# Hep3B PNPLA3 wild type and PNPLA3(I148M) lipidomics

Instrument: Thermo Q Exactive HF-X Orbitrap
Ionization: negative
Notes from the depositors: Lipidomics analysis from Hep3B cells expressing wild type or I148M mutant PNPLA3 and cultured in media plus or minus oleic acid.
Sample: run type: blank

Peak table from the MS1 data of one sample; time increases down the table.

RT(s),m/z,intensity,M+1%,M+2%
930,1295.2237,2.9e4,-,-
930,623.5987,2.7e4,-,-
930,340.2035,2.4e4,-,-
930,563.4659,2.1e4,-,-
930,509.4594,2.1e4,-,-
931,535.4346,3.2e4,-,-
931,262.9117,2.7e4,-,-
931,591.5729,2.5e4,-,-
931,315.2540,2.5e4,-,-
931,211.0972,2.5e4,-,-
931,685.5899,2.4e4,-,-
931,226.9111,2.3e4,-,-
931,313.2384,2.3e4,-,-
931,686.8394,2.1e4,-,-
931,1516.2247,2.1e4,-,-
932,1157.1683,7.3e4,-,-
932,691.5589,5.7e4,-,-
932,1392.3127,5.2e4,-,-
932,651.6302,3.5e4,-,-
932,722.5897,2.6e4,-,-
932,328.9038,2.4e4,-,-
932,210.8835,2.2e4,-,-
932,607.5687,2.1e4,-,-
933,1160.1672,6.9e4,77,-
933,215.0922,2.7e4,-,-
933,550.5287,2.6e4,-,-
933,267.0099,2.5e4,-,-
933,688.9573,2.5e4,-,-
933,226.9848,2.3e4,-,-
933,593.5519,2.3e4,-,-
933,401.0827,2.3e4,-,-
933,1294.2234,2.2e4,-,-
934,623.5728,4.5e4,-,-
934,1252.2144,4.4e4,-,-
934,1472.3279,4.1e4,-,-
934,297.1618,2.6e4,-,-
935,525.4702,3.5e4,-,-
936,243.9466,3.8e4,-,-
936,248.8888,3.2e4,-,-
936,541.4839,3.0e4,-,-
936,1528.2173,2.7e4,-,-
936,494.4662,2.4e4,-,-
936,1564.3260,2.3e4,-,-
936,1355.1871,5.2e4,74,-
936,609.5818,4.0e4,-,-
936,481.3326,3.6e4,-,-
936,303.9135,3.4e4,-,-
936,302.8298,3.3e4,-,-
936,229.9370,2.8e4,-,-
936,294.1795,2.7e4,-,-
936,550.8646,2.4e4,-,-
937,721.5865,5.4e4,-,-
937,285.9087,3.2e4,-,-
937,465.4312,2.8e4,-,-
937,522.4975,2.7e4,-,-
937,531.4085,2.4e4,-,-
938,326.1876,3.7e4,-,-
938,242.4976,3.5e4,-,-
938,277.1444,2.9e4,-,-
938,525.5143,2.3e4,-,-
938,581.1378,2.0e4,-,-
939,1017.8375,4.1e4,66,-
939,761.6046,3.4e4,-,-
939,764.6083,3.1e4,-,-
940,1044.8567,4.9e4,-,-
940,1295.2229,3.1e4,-,-
940,685.5887,2.0e4,-,-
941,508.4817,2.4e4,-,-
941,497.4397,2.2e4,-,-
942,1293.2247,2.4e4,123,-
942,426.4035,2.3e4,-,-
942,554.5242,2.1e4,-,-
943,1099.2027,5.0e4,73,45
943,1097.2013,4.2e4,81,-
943,732.6209,3.4e4,-,-
943,582.5551,2.6e4,-,-
943,481.4829,2.2e4,-,-
944,845.5979,3.7e4,-,-
944,705.5913,2.9e4,-,-
944,1450.2833,2.8e4,129,-
944,1454.2649,2.4e4,-,-
944,1233.2588,2.2e4,-,-
944,227.9668,2.2e4,-,-
945,812.5853,2.9e4,-,-
945,1097.8600,2.9e4,119,-
945,470.9722,2.4e4,-,-
945,467.4279,2.0e4,-,-
945,1252.2162,5.5e4,-,-
945,861.5929,4.4e4,-,-
945,1234.2575,3.7e4,-,-
945,1141.8438,3.6e4,108,-
945,404.9293,2.6e4,-,-
945,563.5042,2.3e4,-,-
945,651.5195,2.2e4,-,-
946,1366.2091,5.4e4,-,-
946,226.9111,2.8e4,-,-
946,235.0847,2.2e4,-,-
946,540.9057,2.1e4,-,-
947,1217.1346,6.8e4,94,99
947,778.6377,3.6e4,-,-
947,1045.8607,3.3e4,-,-
947,727.6004,3.3e4,-,-
947,658.4780,2.2e4,-,-
948,704.5950,4.1e4,-,-
948,1176.1789,2.3e4,-,-
949,1307.1835,6.8e4,-,-
949,829.6021,4.6e4,-,-
949,1051.8271,3.9e4,-,-
949,1426.1759,3.6e4,-,-
949,624.6026,2.0e4,-,-
949,387.1028,1.9e4,-,-
950,983.8398,4.5e4,-,-
951,694.6550,4.3e4,-,-
951,762.6418,4.0e4,-,-
951,1502.1573,3.6e4,64,-
951,1453.2636,3.4e4,-,-
951,675.4410,2.9e4,-,-
951,1575.1925,2.8e4,56,-
951,211.0973,2.8e4,-,-
951,530.3101,2.4e4,-,-
951,294.9822,2.3e4,-,-
951,687.4671,2.3e4,-,-
951,226.9847,2.1e4,-,-
952,1512.2280,6.5e4,-,-
952,657.4748,4.5e4,-,-
952,611.4871,2.2e4,-,-
953,811.5821,4.5e4,-,-
953,1500.1598,3.8e4,-,-
953,815.5630,3.1e4,-,-
953,795.5883,3.0e4,-,-
954,1514.2264,6.6e4,-,-
954,659.4359,3.5e4,-,-
954,1187.2521,3.4e4,-,-
954,1189.2521,3.4e4,-,-
954,297.0592,3.2e4,-,-
954,825.6344,2.6e4,-,-
954,1052.8332,2.5e4,-,-
954,816.6075,2.3e4,-,-
955,984.8443,2.5e4,-,-
955,554.5245,2.4e4,-,-
955,313.0787,2.2e4,-,-
955,685.5899,2.2e4,-,-
955,743.1407,2.1e4,-,-
955,805.5606,6.0e4,-,-
955,367.2648,3.8e4,-,-
955,285.2073,3.0e4,-,-
956,691.5674,6.3e4,53,-
956,371.0097,3.7e4,-,-
958,823.6240,2.2e4,-,-
958,777.6343,7.3e4,-,-
958,651.5197,3.0e4,-,-
958,760.5853,2.1e4,-,-
958,1177.1806,2.0e4,-,-
958,273.9808,2.0e4,-,-
959,1515.2259,4.6e4,-,-
959,742.6325,4.2e4,-,-
959,1367.2085,2.7e4,-,-
959,249.0310,2.7e4,-,-
959,519.4787,2.4e4,-,-
959,1143.8478,2.0e4,-,-
960,839.6189,5.1e4,-,-
960,227.9816,3.3e4,-,-
960,449.4367,2.3e4,-,-
960,1765.1654,2.2e4,133,-
960,207.9308,2.1e4,-,-
961,770.5749,4.0e4,-,-
961,738.5827,3.0e4,-,-
961,230.9860,2.7e4,-,-
961,1097.8603,2.6e4,-,-
962,513.4515,3.4e4,-,-
962,531.4089,2.9e4,-,-
962,687.4678,2.6e4,-,-
962,430.0691,2.4e4,-,-
962,1019.8391,2.2e4,-,-
962,816.5654,2.1e4,-,-
962,407.1688,2.0e4,-,-
963,556.5015,3.2e4,-,-
963,508.8761,2.1e4,-,-
965,692.8559,2.7e4,-,-
965,484.9290,2.4e4,-,-
965,639.5185,2.0e4,-,-
966,744.5974,4.3e4,-,-
966,559.4406,3.1e4,-,-
966,1457.2010,3.1e4,-,-
966,564.5440,2.3e4,-,-
966,1339.2679,2.2e4,-,-
966,229.0900,2.1e4,-,-
966,233.1543,2.0e4,-,-
966,286.0270,2.0e4,-,-
967,1458.2032,4.6e4,-,-
969,1501.1583,4.8e4,-,-
969,468.8965,3.5e4,-,-
969,248.8877,2.9e4,-,-
969,313.2386,2.6e4,-,-
969,563.5040,2.4e4,-,-
969,212.9987,2.2e4,-,-
969,1397.2341,5.9e4,122,-
969,455.4110,5.1e4,-,-
969,250.9646,4.2e4,-,-
969,228.9633,3.4e4,-,-
